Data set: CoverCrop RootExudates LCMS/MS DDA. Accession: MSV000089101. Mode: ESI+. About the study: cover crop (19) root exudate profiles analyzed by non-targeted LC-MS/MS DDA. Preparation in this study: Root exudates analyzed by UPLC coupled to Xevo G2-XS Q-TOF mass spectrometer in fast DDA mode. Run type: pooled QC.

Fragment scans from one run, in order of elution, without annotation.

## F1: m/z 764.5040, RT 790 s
[189.0153, 10]
[212.0989, 16]
[218.1622, 24]
[311.1878, 23]
[325.1292, 12]
[408.2592, 10]
[428.3550, 13]
[487.3076, 11]
[493.3115, 36]
[493.8356, 13]
[609.9865, 16]
[610.3858, 10]
[634.0649, 17]
[679.4280, 19]
[681.4568, 12]
[719.2620, 11]
[729.0034, 10]
[764.4931, 100]

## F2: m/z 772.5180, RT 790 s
[117.0890, 2]
[157.1236, 1]
[175.1305, 1]
[187.1225, 1]
[209.0774, 1]
[214.1203, 1]
[247.1968, 1]
[278.1729, 1]
[309.1935, 1]
[341.3446, 1]
[393.3435, 1]
[465.3474, 1]
[487.1387, 1]
[603.3351, 2]
[635.4678, 1]
[670.4583, 1]
[730.4891, 1]
[772.5251, 100]

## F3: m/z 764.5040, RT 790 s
[128.0767, 4]
[148.9473, 4]
[171.1021, 4]
[207.0115, 4]
[284.1825, 6]
[365.1942, 6]
[427.2201, 5]
[431.2624, 4]
[451.3687, 4]
[459.3381, 4]
[537.4997, 5]
[577.3862, 4]
[595.4012, 5]
[615.4038, 5]
[689.5798, 4]
[699.4681, 5]
[731.2748, 11]
[764.5051, 100]

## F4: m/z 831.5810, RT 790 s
[133.0825, 8]
[157.1263, 7]
[221.0881, 26]
[281.0458, 14]
[355.0516, 16]
[355.0703, 100]
[400.9929, 7]
[415.0356, 15]
[416.0416, 13]
[437.3132, 8]
[488.0423, 9]
[503.1106, 26]
[529.2235, 8]
[572.1964, 5]
[590.8758, 5]
[663.4205, 6]
[664.3885, 5]
[750.0033, 15]

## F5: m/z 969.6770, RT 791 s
[82.9499, 100]
[534.9114, 55]
[594.1969, 61]
[723.7425, 67]
[762.4236, 82]
[765.3612, 61]
[801.8530, 55]
[859.6877, 58]
[952.6230, 91]

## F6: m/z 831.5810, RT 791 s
[175.1433, 5]
[221.0804, 8]
[281.0498, 37]
[295.1017, 5]
[355.0685, 46]
[355.0843, 18]
[356.0606, 10]
[409.1689, 5]
[417.1517, 8]
[429.0891, 10]
[473.2791, 11]
[501.6641, 7]
[535.1801, 5]
[535.4796, 8]
[563.3644, 5]
[664.3653, 5]
[813.5100, 5]
[831.5879, 100]

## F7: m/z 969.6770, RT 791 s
[215.1669, 24]
[228.2120, 26]
[291.2271, 100]
[366.9916, 21]
[409.9781, 23]
[482.2780, 28]
[493.3786, 22]
[549.3662, 24]
[552.3450, 30]
[557.3657, 28]
[666.5113, 93]
[685.4427, 23]
[890.6101, 22]
[924.5049, 24]
[951.5057, 21]

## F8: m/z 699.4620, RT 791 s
[670.4652, 100]

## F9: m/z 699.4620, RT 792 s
[117.0900, 100]

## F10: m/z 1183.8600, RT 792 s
[337.2340, 3]
[753.4819, 3]
[798.4844, 3]
[877.0299, 3]
[1009.5372, 4]
[1104.2396, 3]
[1123.1216, 9]
[1176.7065, 4]
[1183.8439, 100]

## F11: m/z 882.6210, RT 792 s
[109.0285, 16]
[118.0976, 9]
[145.0530, 19]
[225.2222, 10]
[327.2636, 11]
[349.7572, 6]
[369.2558, 10]
[369.2727, 14]
[370.2767, 6]
[387.2759, 100]
[388.2655, 14]
[407.2936, 17]
[443.3025, 10]
[685.5454, 13]
[824.0583, 10]
[835.6808, 18]
[848.7084, 6]
[882.6266, 23]

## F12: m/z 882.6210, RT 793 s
[117.0897, 5]
[145.0455, 10]
[145.0522, 6]
[145.0592, 6]
[198.1214, 8]
[318.2744, 5]
[369.2552, 16]
[369.2694, 31]
[370.2705, 5]
[371.3568, 6]
[387.2737, 100]
[388.2793, 25]
[435.0118, 5]
[605.3616, 5]
[667.5211, 6]
[770.9846, 5]
[831.5532, 6]
[865.4792, 18]

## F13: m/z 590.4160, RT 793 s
[101.1047, 65]
[102.0963, 28]
[117.0947, 39]
[157.1215, 100]
[215.1719, 25]
[239.1611, 25]
[388.2851, 28]
[462.4409, 51]
[468.2526, 28]
[468.9436, 28]
[487.4452, 71]
[492.9364, 29]
[517.4273, 36]
[532.0724, 72]
[547.4027, 39]
[550.4113, 28]
[580.4374, 35]

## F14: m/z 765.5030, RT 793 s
[175.1445, 57]
[220.1321, 33]
[285.0586, 44]
[398.9983, 38]
[510.3369, 31]
[528.3429, 31]
[549.3799, 62]
[587.6100, 69]
[597.3256, 56]
[617.4534, 46]
[707.1599, 95]
[707.2019, 39]
[708.1459, 31]
[708.1708, 66]
[709.1483, 31]
[719.2932, 54]
[724.4609, 100]
[729.0186, 38]

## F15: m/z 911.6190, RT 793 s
[127.0407, 4]
[372.2084, 4]
[387.2854, 6]
[388.2800, 5]
[420.2678, 4]
[476.1085, 4]
[736.0234, 5]
[911.6259, 100]

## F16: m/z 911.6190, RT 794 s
[133.0902, 10]
[213.1498, 4]
[393.2160, 6]
[465.3044, 5]
[521.2982, 6]
[673.6089, 8]
[713.1174, 5]
[796.4868, 6]
[911.6262, 100]

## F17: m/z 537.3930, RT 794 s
[97.1040, 49]
[200.1476, 42]
[223.0605, 53]
[237.1130, 44]
[282.1768, 56]
[283.2805, 40]
[309.2763, 53]
[318.1643, 64]
[321.1916, 49]
[340.2225, 47]
[414.8128, 51]
[423.2224, 53]
[427.2939, 42]
[438.4233, 58]
[439.6938, 100]
[454.3093, 44]
[455.2874, 42]

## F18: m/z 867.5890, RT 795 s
[309.2313, 9]
[480.2784, 8]
[525.3691, 8]
[571.0806, 10]
[616.7005, 10]
[661.4421, 7]
[737.3983, 7]
[772.5994, 8]
[788.5753, 7]
[821.5139, 8]
[826.5047, 11]
[844.5575, 13]
[851.7457, 7]
[867.5934, 100]

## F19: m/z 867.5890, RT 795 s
[281.1559, 4]
[299.1915, 3]
[308.1968, 4]
[382.2891, 4]
[388.0140, 4]
[449.3623, 3]
[450.3853, 4]
[471.4832, 4]
[505.3564, 7]
[545.4492, 3]
[620.4826, 3]
[630.0841, 3]
[763.0399, 3]
[773.5519, 3]
[811.8323, 3]
[826.9098, 10]
[850.5180, 3]
[867.5806, 100]

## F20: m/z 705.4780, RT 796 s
[87.0397, 61]
[117.0899, 64]
[166.0920, 64]
[175.1556, 64]
[249.1948, 61]
[262.2301, 73]
[298.0891, 76]
[317.0345, 73]
[383.2127, 73]
[419.1052, 100]
[432.0819, 58]
[441.3088, 58]
[468.1109, 58]
[527.0300, 61]
[537.3210, 58]
[548.3348, 61]
[602.1876, 64]
[670.4542, 73]

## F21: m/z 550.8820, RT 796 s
[100.1115, 49]
[112.9005, 49]
[143.1106, 100]
[149.0509, 44]
[173.1549, 51]
[212.1423, 49]
[231.1985, 49]
[311.2114, 51]
[312.2228, 46]
[327.0768, 49]
[354.2464, 59]
[371.2642, 95]
[389.2542, 46]
[394.2724, 59]
[396.2477, 66]
[429.2811, 51]
[452.2780, 78]
[516.4457, 49]

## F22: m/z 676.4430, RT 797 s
[101.0642, 5]
[117.1015, 7]
[127.0737, 5]
[280.1970, 10]
[303.2288, 5]
[403.7318, 4]
[420.0638, 10]
[469.2840, 4]
[498.3560, 6]
[501.8717, 7]
[517.3422, 5]
[520.3257, 5]
[522.3572, 5]
[548.8538, 4]
[636.4012, 6]
[655.9302, 5]
[664.2280, 5]
[676.4490, 100]

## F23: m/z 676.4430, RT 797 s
[117.0914, 3]
[157.1208, 4]
[231.1866, 6]
[377.1991, 5]
[381.3450, 4]
[393.1804, 5]
[411.1761, 4]
[461.2846, 5]
[510.2878, 4]
[512.4186, 3]
[527.3376, 9]
[553.3116, 3]
[557.8660, 7]
[567.6908, 4]
[584.4495, 4]
[620.2859, 4]
[664.2919, 4]
[676.4363, 100]

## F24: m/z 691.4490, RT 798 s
[59.0527, 15]
[219.1658, 26]
[279.1048, 28]
[284.2663, 12]
[284.2752, 23]
[366.3008, 14]
[368.2245, 13]
[407.1258, 12]
[448.2574, 14]
[478.2925, 14]
[490.8734, 13]
[519.3143, 15]
[575.3793, 22]
[612.2361, 14]
[631.3278, 16]
[650.4326, 100]
[664.4272, 39]
[678.6984, 13]

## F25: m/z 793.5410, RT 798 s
[101.0591, 4]
[205.7781, 4]
[259.1698, 3]
[401.2740, 3]
[466.3186, 5]
[481.3768, 5]
[494.3879, 3]
[563.7366, 6]
[692.3906, 3]
[731.5689, 3]
[751.0021, 3]
[757.5428, 3]
[793.5461, 100]

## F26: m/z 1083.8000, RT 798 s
[190.9484, 96]
[219.9227, 76]
[540.9837, 76]
[790.1189, 100]
[841.0927, 72]

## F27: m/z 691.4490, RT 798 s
[152.1127, 2]
[249.2555, 2]
[284.2684, 2]
[304.1631, 1]
[326.3252, 2]
[413.2724, 1]
[428.4514, 1]
[446.3673, 2]
[506.2982, 2]
[525.8004, 2]
[532.4244, 2]
[611.4751, 2]
[611.5744, 1]
[640.8625, 1]
[646.3655, 2]
[646.9810, 4]
[665.2497, 2]
[691.4559, 100]

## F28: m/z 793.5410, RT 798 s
[100.1172, 5]
[175.1029, 7]
[223.2064, 4]
[228.1620, 6]
[243.1735, 6]
[279.2349, 6]
[309.2834, 4]
[335.2572, 8]
[353.2695, 14]
[407.2778, 10]
[555.4487, 11]
[583.8592, 5]
[587.3755, 7]
[590.2676, 5]
[605.3632, 8]
[731.5460, 9]
[751.0076, 6]
[793.5370, 100]

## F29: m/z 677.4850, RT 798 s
[236.1445, 4]
[304.2144, 4]
[346.2831, 9]
[375.3333, 5]
[412.2102, 5]
[435.3764, 6]
[450.2832, 5]
[473.3805, 6]
[497.0787, 7]
[506.3465, 4]
[561.3176, 5]
[563.3613, 4]
[577.8454, 6]
[598.4686, 7]
[623.3630, 12]
[636.9908, 5]
[643.4838, 4]
[677.4901, 100]

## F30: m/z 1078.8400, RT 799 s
[101.0965, 5]
[173.1576, 19]
[175.1308, 10]
[231.1963, 5]
[232.1988, 5]
[347.2762, 5]
[465.3404, 10]
[614.3920, 9]
[687.3933, 5]
[728.9976, 5]
[872.3306, 6]
[970.7090, 6]
[995.5323, 5]
[1008.5223, 6]
[1038.9749, 7]
[1057.7035, 8]
[1062.8120, 10]
[1078.8533, 100]

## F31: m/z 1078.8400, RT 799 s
[117.0931, 20]
[173.1549, 16]
[217.1741, 18]
[231.1684, 18]
[231.2039, 100]
[233.1720, 36]
[292.2194, 18]
[347.2794, 24]
[539.9020, 32]
[581.4247, 19]
[657.4935, 18]
[729.2432, 43]
[748.7380, 18]
[754.4345, 24]
[788.5889, 65]
[1023.5892, 20]
[1032.6729, 20]
[1061.7897, 41]

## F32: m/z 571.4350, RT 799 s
[133.0821, 37]
[134.0907, 67]
[147.1112, 41]
[206.1553, 51]
[233.1705, 37]
[285.2497, 49]
[291.1863, 37]
[300.2873, 37]
[322.1446, 45]
[367.2111, 37]
[372.2375, 100]
[405.1355, 41]
[413.4259, 65]
[442.9807, 80]
[447.3001, 53]
[482.4059, 61]
[530.2958, 63]
[531.3806, 43]

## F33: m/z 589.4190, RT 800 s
[107.9702, 7]
[121.1030, 6]
[225.1811, 8]
[292.1715, 5]
[321.1390, 5]
[432.2815, 5]
[456.2567, 5]
[473.2893, 6]
[476.4642, 11]
[517.3636, 6]
[562.3764, 15]
[589.4204, 100]

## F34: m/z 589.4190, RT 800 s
[104.1098, 10]
[291.2303, 5]
[344.2267, 6]
[419.1241, 7]
[436.8088, 11]
[447.3202, 6]
[507.8010, 7]
[543.0885, 9]
[560.3629, 7]
[589.4138, 100]

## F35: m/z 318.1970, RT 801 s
[107.0609, 88]
[137.0289, 55]
[148.0188, 61]
[149.0310, 100]
[161.1322, 67]
[173.0228, 79]
[205.1209, 64]
[220.1198, 61]
[222.1207, 64]
[237.1286, 58]
[260.1630, 55]
[286.8106, 55]
[312.2744, 55]

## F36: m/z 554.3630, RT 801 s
[95.0819, 43]
[99.1010, 41]
[177.1080, 29]
[177.1164, 100]
[193.0746, 56]
[228.1376, 37]
[239.1989, 52]
[251.1897, 37]
[299.2431, 38]
[309.1887, 38]
[351.2245, 57]
[367.3257, 37]
[431.9501, 30]
[468.4401, 40]
[513.1587, 32]
[513.3984, 38]
[514.2866, 32]
[551.6660, 70]

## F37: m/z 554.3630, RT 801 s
[89.0660, 40]
[113.0947, 49]
[117.0924, 35]
[244.1628, 100]
[284.1740, 46]
[327.2538, 61]
[340.1167, 37]
[348.2043, 42]
[367.3828, 46]
[371.2435, 44]
[374.1873, 51]
[472.9600, 42]
[473.1539, 98]
[514.3443, 44]
[514.3876, 67]
[514.4492, 44]
[518.4058, 53]
[543.7299, 39]

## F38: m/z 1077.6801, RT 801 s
[117.0860, 19]
[173.1539, 100]
[211.7878, 20]
[231.2005, 15]
[232.2026, 41]
[233.1723, 15]
[289.2392, 41]
[519.1676, 18]
[745.5188, 16]
[755.3902, 29]
[872.7250, 17]
[877.5568, 25]
[959.0308, 17]
[960.0470, 18]
[1036.2047, 16]
[1037.9574, 31]
[1057.3850, 18]
[1059.6501, 20]

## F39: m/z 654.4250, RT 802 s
[127.1525, 67]
[177.1071, 51]
[183.1472, 80]
[207.0633, 47]
[232.1284, 53]
[256.1776, 47]
[505.3395, 51]
[563.5032, 73]
[571.3494, 100]
[572.5885, 62]
[573.4919, 84]
[575.3663, 53]
[608.3839, 51]
[608.5083, 49]
[615.0657, 76]
[621.5039, 53]
[636.6281, 49]
[637.2646, 84]

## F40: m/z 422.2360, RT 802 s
[95.0909, 12]
[99.0520, 7]
[123.1127, 11]
[123.1248, 8]
[140.1448, 6]
[146.0648, 17]
[173.1291, 8]
[178.1092, 8]
[178.1789, 7]
[220.0856, 11]
[254.0733, 100]
[255.0723, 23]
[255.0823, 8]
[255.0954, 7]
[277.1071, 9]
[299.1448, 14]
[371.3693, 6]
[372.3958, 7]

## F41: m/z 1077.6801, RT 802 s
[101.0951, 17]
[115.1058, 17]
[117.0921, 19]
[135.1175, 20]
[173.1538, 100]
[231.1554, 17]
[231.1633, 23]
[231.1992, 38]
[231.2135, 23]
[291.2145, 28]
[349.2639, 21]
[438.3764, 21]
[708.2189, 16]
[744.9489, 17]
[873.7295, 23]
[980.0470, 17]
[1041.4922, 19]
[1061.8188, 71]

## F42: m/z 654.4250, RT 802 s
[221.0922, 12]
[280.0777, 12]
[463.3301, 26]
[475.0104, 12]
[489.0432, 12]
[497.3779, 11]
[563.3661, 28]
[564.1832, 13]
[571.3791, 12]
[595.5047, 12]
[607.4149, 11]
[608.4798, 15]
[609.4184, 16]
[642.4582, 12]
[654.4173, 100]

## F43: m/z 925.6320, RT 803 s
[105.0714, 5]
[201.1629, 9]
[219.1548, 6]
[233.1140, 4]
[368.2725, 7]
[371.0901, 8]
[375.2120, 6]
[413.2872, 5]
[445.1131, 4]
[554.3627, 4]
[559.3766, 10]
[575.9185, 4]
[643.4026, 5]
[728.0195, 6]
[745.4380, 5]
[881.5549, 5]
[881.7592, 5]
[925.6413, 100]

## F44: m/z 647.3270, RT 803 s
[157.1007, 38]
[165.0557, 43]
[173.1255, 35]
[227.1148, 43]
[264.2769, 100]
[268.2611, 40]
[284.2568, 33]
[310.2309, 42]
[319.1677, 67]
[346.9726, 33]
[351.1905, 45]
[382.3300, 38]
[421.2440, 33]
[458.0073, 55]
[489.3914, 43]
[523.4100, 35]
[527.3772, 43]
[561.3490, 45]

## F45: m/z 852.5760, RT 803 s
[89.0600, 55]
[117.0944, 80]
[173.1197, 50]
[244.1969, 45]
[298.0861, 57]
[357.1597, 59]
[435.3504, 55]
[450.9398, 45]
[539.5046, 45]
[551.5180, 57]
[566.7704, 100]
[579.4156, 45]
[589.3793, 48]
[736.4960, 43]
[741.0949, 45]
[823.5447, 55]

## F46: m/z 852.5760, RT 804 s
[244.1620, 2]
[303.9226, 2]
[343.1886, 2]
[425.3052, 3]
[445.1223, 3]
[475.1370, 2]
[491.2587, 5]
[522.2521, 3]
[547.3615, 2]
[570.6945, 2]
[597.1205, 2]
[741.3802, 2]
[764.6107, 2]
[775.9625, 2]
[812.9780, 2]
[836.6607, 2]
[852.5771, 100]

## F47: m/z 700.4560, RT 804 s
[139.1104, 4]
[157.1276, 7]
[255.2383, 5]
[281.0511, 5]
[355.0659, 4]
[393.1347, 5]
[399.2355, 7]
[518.3683, 5]
[519.4621, 4]
[555.4392, 4]
[573.2407, 4]
[638.4774, 5]
[640.4167, 4]
[665.4344, 5]
[673.4464, 12]
[682.5051, 5]
[700.4644, 100]

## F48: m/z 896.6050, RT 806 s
[127.0508, 28]
[145.0532, 29]
[177.1083, 19]
[191.1250, 20]
[204.1562, 53]
[322.0853, 26]
[369.2593, 76]
[387.2707, 52]
[401.2948, 100]
[407.2836, 20]
[473.3049, 26]
[553.3595, 20]
[591.1821, 27]
[630.4790, 20]
[684.6700, 20]
[768.0884, 21]
[813.6584, 43]
[878.5632, 27]

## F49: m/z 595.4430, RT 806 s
[87.0473, 6]
[123.1165, 6]
[133.0927, 6]
[133.1111, 6]
[141.1665, 9]
[198.1361, 7]
[267.1772, 7]
[285.0013, 7]
[310.3206, 10]
[311.2107, 7]
[322.1794, 6]
[365.0070, 7]
[375.2895, 7]
[376.2687, 9]
[449.1157, 8]
[554.4673, 12]
[577.5441, 7]
[595.4479, 100]

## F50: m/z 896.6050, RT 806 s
[111.0455, 6]
[203.0686, 24]
[246.1768, 7]
[298.2436, 7]
[321.2076, 5]
[369.2538, 12]
[370.2607, 6]
[387.2725, 22]
[401.2967, 14]
[401.3156, 9]
[433.1336, 6]
[465.3560, 6]
[482.4398, 8]
[537.4890, 7]
[728.4905, 14]
[781.5553, 6]
[783.5427, 6]
[896.6134, 100]

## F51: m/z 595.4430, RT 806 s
[109.0722, 38]
[165.1572, 38]
[173.1377, 38]
[230.2015, 100]
[246.1362, 38]
[281.1892, 64]
[334.2848, 68]
[389.2154, 43]
[391.0010, 38]
[419.6552, 43]
[442.2494, 47]
[487.3689, 38]

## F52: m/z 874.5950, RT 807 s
[115.0810, 54]
[117.0912, 25]
[228.2020, 15]
[291.2215, 10]
[307.7260, 13]
[347.2523, 9]
[673.4728, 10]
[683.4471, 16]
[705.4571, 15]
[706.4242, 19]
[706.4478, 10]
[707.4509, 11]
[761.6057, 17]
[761.9976, 12]
[812.5204, 30]
[823.5685, 11]
[828.6545, 18]
[874.5951, 100]

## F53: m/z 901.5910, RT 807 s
[177.1187, 1]
[233.1754, 1]
[323.2177, 1]
[408.3100, 1]
[445.2639, 2]
[482.6852, 1]
[583.5239, 2]
[618.5515, 2]
[666.4688, 2]
[687.4704, 2]
[767.6867, 2]
[806.0622, 1]
[815.9971, 3]
[860.9568, 1]
[869.5576, 2]
[884.4753, 2]
[884.6852, 1]
[901.5967, 100]

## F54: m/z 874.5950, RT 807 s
[100.1130, 5]
[211.1113, 7]
[231.1585, 4]
[243.1462, 4]
[281.0412, 5]
[299.2584, 4]
[364.7717, 7]
[448.7738, 6]
[457.3368, 4]
[537.3386, 6]
[544.4904, 5]
[607.3544, 4]
[729.7880, 8]
[730.3621, 4]
[812.2446, 4]
[846.4762, 5]
[856.4317, 5]
[874.5964, 100]

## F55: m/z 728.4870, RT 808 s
[101.0575, 4]
[196.1376, 5]
[207.1015, 9]
[281.0500, 5]
[304.1343, 4]
[310.2507, 4]
[334.1833, 7]
[392.8536, 6]
[400.9766, 5]
[438.8533, 4]
[449.3100, 8]
[483.3320, 5]
[500.0079, 5]
[513.2914, 4]
[557.4147, 4]
[667.4913, 4]
[688.0235, 6]
[728.4964, 100]

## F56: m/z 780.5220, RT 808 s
[159.1393, 6]
[173.1544, 5]
[210.1434, 4]
[227.1988, 10]
[271.2080, 6]
[310.3133, 16]
[366.3227, 4]
[465.3438, 4]
[495.4139, 4]
[529.8757, 6]
[633.1603, 4]
[655.4841, 4]
[706.5410, 6]
[780.5305, 100]

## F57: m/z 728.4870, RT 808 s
[113.1326, 8]
[175.1435, 11]
[189.1558, 7]
[265.1712, 7]
[268.1379, 6]
[342.2001, 5]
[402.7449, 5]
[429.3062, 6]
[462.3639, 7]
[477.3647, 6]
[489.1488, 7]
[498.4287, 7]
[665.5856, 5]
[687.4697, 7]
[687.9540, 6]
[710.5923, 6]
[711.5306, 9]
[728.4842, 100]

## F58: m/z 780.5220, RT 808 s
[175.1383, 7]
[227.1987, 8]
[227.2083, 6]
[233.1785, 8]
[478.9006, 8]
[520.1072, 6]
[534.1999, 6]
[594.3551, 7]
[663.0490, 6]
[701.5479, 6]
[744.0530, 6]
[762.5305, 6]
[780.5248, 100]

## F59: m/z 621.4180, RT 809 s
[103.0556, 35]
[157.1208, 40]
[173.0919, 38]
[191.1406, 44]
[206.1384, 44]
[214.1286, 33]
[217.1249, 35]
[227.2013, 100]
[275.1218, 53]
[290.9115, 36]
[293.2051, 36]
[338.1167, 44]
[367.2923, 55]
[441.8615, 33]
[444.4198, 38]
[453.5273, 44]
[486.2956, 40]
[578.8626, 60]

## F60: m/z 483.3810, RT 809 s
[81.0318, 16]
[229.1869, 18]
[255.2463, 17]
[284.1783, 16]
[284.1968, 21]
[358.3054, 17]
[441.2768, 15]
[442.2906, 52]
[442.3119, 100]
[443.3084, 28]
[443.3192, 15]
[443.3393, 16]
[443.3899, 20]

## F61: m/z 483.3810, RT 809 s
[89.0605, 14]
[133.0813, 21]
[134.0902, 12]
[177.1132, 12]
[201.0747, 12]
[212.1282, 27]
[228.2325, 13]
[240.1449, 12]
[240.8102, 12]
[247.1762, 12]
[255.2665, 30]
[283.1776, 13]
[283.2811, 25]
[284.1837, 13]
[394.1113, 25]
[435.0595, 12]
[442.3105, 100]
[462.8456, 13]

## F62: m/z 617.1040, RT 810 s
[175.1365, 30]
[177.1160, 14]
[195.1523, 31]
[229.1324, 33]
[309.3003, 21]
[324.2876, 13]
[327.2581, 33]
[328.2495, 20]
[351.1605, 31]
[375.2727, 50]
[409.2704, 33]
[422.2797, 14]
[505.1263, 16]
[563.3622, 15]
[581.4597, 25]
[617.1023, 100]

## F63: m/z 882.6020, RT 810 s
[158.1247, 4]
[235.1510, 4]
[299.1747, 4]
[560.4511, 6]
[569.4025, 4]
[682.4906, 6]
[735.6274, 5]
[801.5947, 4]
[882.6112, 100]

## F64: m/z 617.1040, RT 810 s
[131.0689, 9]
[165.1029, 12]
[178.1157, 7]
[233.1205, 8]
[247.8264, 8]
[253.2466, 9]
[261.1452, 7]
[282.0658, 15]
[317.2576, 24]
[327.2430, 7]
[449.2693, 7]
[558.4327, 7]
[589.4340, 7]
[617.1113, 100]

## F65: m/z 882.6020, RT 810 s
[117.0887, 5]
[117.0947, 5]
[227.1969, 4]
[347.2478, 4]
[396.2699, 4]
[447.3951, 3]
[526.3712, 4]
[767.1236, 4]
[772.5127, 5]
[846.6396, 3]
[882.6031, 100]

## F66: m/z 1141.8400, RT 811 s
[157.0908, 79]
[309.1472, 86]
[575.4321, 79]
[830.9483, 64]
[880.9922, 75]
[965.6942, 71]
[1078.4857, 100]
[1105.5831, 75]
[1120.2739, 64]

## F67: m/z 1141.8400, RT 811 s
[176.1235, 49]
[220.9311, 69]
[760.5190, 51]
[886.2352, 100]
[915.5762, 69]
[1102.2111, 54]

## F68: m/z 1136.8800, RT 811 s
[115.1164, 5]
[116.1192, 3]
[157.1247, 6]
[173.1494, 3]
[173.1574, 3]
[174.1564, 6]
[176.1343, 4]
[231.1916, 4]
[347.2830, 3]
[424.3235, 4]
[580.4670, 9]
[777.5419, 4]
[859.3019, 5]
[927.6406, 4]
[1008.2015, 3]
[1119.8214, 9]
[1136.8728, 100]

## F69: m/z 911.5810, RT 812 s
[155.1059, 2]
[264.9771, 7]
[476.3401, 2]
[553.3875, 3]
[594.2691, 3]
[596.2357, 8]
[612.8157, 2]
[697.2495, 2]
[703.4465, 7]
[713.7336, 2]
[772.5010, 3]
[795.7495, 3]
[828.5081, 3]
[829.9516, 3]
[911.5814, 100]

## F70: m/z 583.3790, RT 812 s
[89.0615, 45]
[115.1116, 40]
[119.0914, 53]
[123.1218, 57]
[133.0816, 51]
[157.0849, 47]
[177.1123, 38]
[223.1597, 43]
[256.2169, 45]
[268.2732, 96]
[298.3161, 62]
[359.1787, 38]
[371.2232, 100]
[418.0830, 38]
[566.4908, 38]
[566.5412, 62]

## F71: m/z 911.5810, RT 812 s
[745.9868, 100]
[848.6132, 95]

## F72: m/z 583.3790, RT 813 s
[89.0598, 100]
[91.0559, 68]
[117.0918, 36]
[133.0852, 36]
[133.0937, 64]
[135.1044, 39]
[165.1657, 62]
[179.1516, 54]
[215.0562, 52]
[221.1409, 64]
[245.0625, 36]
[283.1244, 84]
[300.2950, 36]
[343.0180, 34]
[371.2323, 36]
[388.3564, 46]
[468.2057, 93]
[489.4127, 43]

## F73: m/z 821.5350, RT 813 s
[251.1533, 1]
[269.1949, 1]
[435.3219, 3]
[676.2472, 1]
[698.8898, 1]
[759.6265, 1]
[768.5286, 3]
[785.0596, 1]
[793.5946, 1]
[821.5424, 100]

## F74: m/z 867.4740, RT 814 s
[113.0582, 33]
[145.1040, 35]
[199.9178, 33]
[339.2625, 100]
[397.2980, 74]
[431.2223, 46]
[560.4957, 35]
[593.4321, 44]
[630.4551, 33]
[804.4885, 35]
